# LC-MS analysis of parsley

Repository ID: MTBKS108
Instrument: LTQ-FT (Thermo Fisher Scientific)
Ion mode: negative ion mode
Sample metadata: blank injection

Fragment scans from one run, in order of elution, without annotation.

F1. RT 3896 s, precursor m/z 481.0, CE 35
466.8; 10 / 464.3; 24 / 463.2; 93 / 462.5; 27
459.4; 16 / 445.3; 42 / 443.2; 17 / 437.6; 20
436.7; 30 / 435.2; 27 / 434.2; 14 / 421.7; 8
419.5; 13 / 418.9; 7 / 413.1; 29 / 400.1; 11
395.3; 7 / 338.7; 6 / 334.1; 16 / 332.3; 14
331.2; 11 / 282.3; 14 / 281.2; 100 / 269.1; 10
268.1; 11 / 265.1; 6 / 245.0; 24 / 218.9; 18

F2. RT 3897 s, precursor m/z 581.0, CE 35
566.1; 12 / 563.5; 100 / 562.3; 17 / 561.1; 53
552.8; 32 / 537.2; 13 / 536.4; 30 / 535.4; 31
534.5; 69 / 519.9; 17 / 519.0; 26 / 513.2; 21
511.1; 22 / 506.4; 9 / 491.0; 17 / 484.2; 16
483.2; 17 / 479.3; 34 / 464.2; 12 / 456.2; 26
448.2; 17 / 432.3; 39 / 381.0; 58 / 331.0; 52
299.3; 19 / 280.9; 20 / 221.8; 9 / 195.1; 12

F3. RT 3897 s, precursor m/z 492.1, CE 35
474.1; 11 / 473.3; 5 / 456.3; 100 / 454.1; 23
449.0; 3 / 446.5; 26 / 445.4; 53 / 405.9; 4
394.1; 4 / 293.1; 3

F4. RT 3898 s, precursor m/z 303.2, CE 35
287.2; 3 / 285.2; 100

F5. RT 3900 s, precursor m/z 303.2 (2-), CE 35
285.2; 100

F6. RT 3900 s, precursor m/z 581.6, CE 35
563.4; 66 / 562.5; 21 / 561.2; 95 / 559.7; 50
558.3; 68 / 554.7; 21 / 541.3; 27 / 539.2; 36
537.5; 79 / 534.6; 61 / 521.1; 78 / 519.5; 19
515.0; 28 / 507.7; 22 / 502.3; 22 / 497.3; 23
485.7; 27 / 434.9; 28 / 390.4; 33 / 381.0; 52
365.2; 41 / 331.1; 30 / 281.1; 100 / 269.0; 52
267.5; 38 / 243.3; 39 / 219.4; 23 / 169.0; 36

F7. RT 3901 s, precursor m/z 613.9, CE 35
596.1; 100 / 594.1; 77 / 593.5; 58 / 581.7; 32
579.1; 17 / 578.0; 11 / 570.6; 11 / 569.3; 24
568.3; 28 / 567.5; 24 / 555.5; 19 / 553.7; 36
544.7; 22 / 523.4; 27 / 517.8; 11 / 471.0; 19
433.2; 28 / 426.3; 20 / 423.4; 8 / 399.4; 7
398.2; 7 / 352.5; 7 / 349.2; 11 / 317.5; 16
309.5; 6 / 300.2; 38 / 282.0; 12 / 271.5; 46

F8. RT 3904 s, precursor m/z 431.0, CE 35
417.0; 9 / 414.2; 11 / 413.2; 26 / 412.4; 37
411.1; 19 / 397.2; 6 / 393.8; 22 / 387.7; 10
386.8; 100 / 385.0; 13 / 382.3; 10 / 376.3; 11
370.0; 15 / 351.4; 7 / 346.3; 11 / 343.3; 19
329.2; 9 / 325.3; 24 / 323.6; 12 / 311.3; 7
281.1; 37 / 261.1; 7 / 230.9; 18 / 221.4; 8
169.0; 73 / 158.9; 8 / 146.9; 6 / 138.1; 10

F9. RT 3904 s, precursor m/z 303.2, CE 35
285.3; 100

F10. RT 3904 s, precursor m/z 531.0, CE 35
530.6; 44 / 515.2; 20 / 513.6; 33 / 512.2; 91
511.0; 30 / 500.5; 32 / 494.9; 77 / 494.2; 80
491.2; 23 / 487.4; 47 / 486.2; 37 / 484.2; 84
472.3; 40 / 469.5; 40 / 468.4; 41 / 462.6; 35
451.5; 38 / 447.3; 34 / 435.2; 24 / 434.4; 40
425.5; 23 / 417.4; 24 / 382.0; 21 / 331.2; 100
281.1; 29 / 269.0; 46 / 219.3; 24 / 181.0; 26

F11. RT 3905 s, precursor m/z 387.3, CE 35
379.6; 6 / 371.4; 35 / 370.0; 23 / 369.3; 100
367.9; 8 / 367.2; 20 / 359.3; 10 / 353.3; 12
352.4; 6 / 351.7; 17 / 345.2; 7 / 343.1; 52
342.3; 10 / 341.2; 35 / 339.0; 8 / 333.3; 6
327.4; 36 / 325.4; 20 / 314.2; 6 / 311.4; 6
307.1; 29 / 301.2; 13 / 283.2; 15 / 280.5; 8
257.2; 7 / 233.0; 6 / 215.9; 10 / 185.1; 10

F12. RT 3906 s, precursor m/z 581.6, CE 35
575.4; 28 / 563.7; 49 / 562.9; 100 / 562.0; 30
549.6; 41 / 545.8; 29 / 544.6; 46 / 544.0; 22
538.4; 18 / 537.2; 73 / 536.3; 57 / 523.2; 21
521.1; 37 / 511.8; 42 / 510.6; 21 / 507.9; 55
502.1; 22 / 470.2; 17 / 439.3; 18 / 435.1; 43
331.1; 52 / 319.0; 22 / 299.5; 19 / 281.0; 51
224.9; 18 / 219.1; 17 / 169.1; 24 / 167.7; 17
